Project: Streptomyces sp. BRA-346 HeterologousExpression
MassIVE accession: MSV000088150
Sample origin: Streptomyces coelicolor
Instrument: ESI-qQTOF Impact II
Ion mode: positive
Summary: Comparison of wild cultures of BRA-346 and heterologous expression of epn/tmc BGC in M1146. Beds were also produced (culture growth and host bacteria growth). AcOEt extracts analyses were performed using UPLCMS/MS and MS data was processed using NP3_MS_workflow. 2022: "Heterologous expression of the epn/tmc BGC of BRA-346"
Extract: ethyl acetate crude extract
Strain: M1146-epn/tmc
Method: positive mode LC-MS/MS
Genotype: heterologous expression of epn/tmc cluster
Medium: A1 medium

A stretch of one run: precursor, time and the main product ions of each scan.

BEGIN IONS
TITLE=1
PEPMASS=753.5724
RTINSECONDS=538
98.0594 10
100.0749 8
114.0905 9
144.1374 100
145.1405 8
153.1277 4
154.1217 19
156.1377 12
158.1540 5
170.1522 10
365.2787 6
371.2885 53
372.2922 11
381.2720 15
383.2888 39
384.2919 7
END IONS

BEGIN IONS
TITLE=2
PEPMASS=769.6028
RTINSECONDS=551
158.1533 100
159.1565 6
367.2933 4
385.3042 54
386.3076 11
END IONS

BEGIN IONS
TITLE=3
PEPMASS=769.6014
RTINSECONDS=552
158.1534 100
159.1569 7
367.2947 4
385.3049 53
386.3083 10
END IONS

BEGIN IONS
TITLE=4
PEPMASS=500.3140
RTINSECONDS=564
107.0850 9
111.0260 9
114.0369 6
119.0850 7
136.1116 5
140.0701 6
153.0729 35
170.0994 4
309.1622 100
310.1651 14
327.1723 9
END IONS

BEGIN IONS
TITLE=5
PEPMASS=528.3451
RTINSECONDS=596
107.0855 11
111.0259 14
114.0366 10
119.0848 8
153.0728 42
168.1021 7
170.0986 5
337.1929 100
338.1952 15
355.2025 8
END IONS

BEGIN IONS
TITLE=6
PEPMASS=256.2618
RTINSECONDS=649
88.0753 5
130.1591 16
256.2628 100
END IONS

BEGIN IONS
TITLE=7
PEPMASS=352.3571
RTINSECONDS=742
88.0721 4
103.0753 5
270.2757 24
352.3562 100
END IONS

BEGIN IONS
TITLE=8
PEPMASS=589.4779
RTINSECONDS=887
589.4771 100
END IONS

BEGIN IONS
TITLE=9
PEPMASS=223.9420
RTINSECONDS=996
46.9943 7
62.0171 7
74.9527 6
78.0138 7
79.0202 14
90.9468 9
97.9686 6
108.9569 8
116.9067 7
123.9906 55
131.9741 7
134.9937 7
144.9865 100
145.9857 11
152.9646 8
153.9602 6
153.9910 11
154.9919 23
155.9841 6
159.9690 5
168.9600 11
END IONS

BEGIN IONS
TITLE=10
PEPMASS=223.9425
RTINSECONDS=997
62.0175 9
78.0122 10
79.0207 17
90.9458 15
108.9587 8
114.9860 8
123.9908 64
124.9862 6
131.9731 9
134.9198 6
144.9867 100
145.9861 19
152.9283 8
152.9532 6
153.9927 29
154.9665 7
154.9929 34
155.9890 10
159.9677 14
168.9620 11
201.9242 6
END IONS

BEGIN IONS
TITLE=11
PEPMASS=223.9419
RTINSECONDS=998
62.0171 13
62.9885 5
78.0126 6
79.0210 10
90.9475 14
108.9559 6
114.9878 8
115.9826 7
123.9897 60
124.9897 10
131.9714 17
134.9176 6
144.9859 100
145.9863 9
152.9288 9
153.9923 16
154.9924 29
155.9883 8
168.9597 7
201.9093 6
END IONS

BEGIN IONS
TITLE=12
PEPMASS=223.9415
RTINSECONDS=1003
62.0181 8
62.9898 8
79.0205 21
90.9450 9
108.9572 13
123.9896 32
124.9932 5
133.9962 9
134.9173 13
134.9568 7
144.9859 100
145.9847 16
152.9302 7
153.9923 14
154.9321 6
154.9922 24
168.9598 7
END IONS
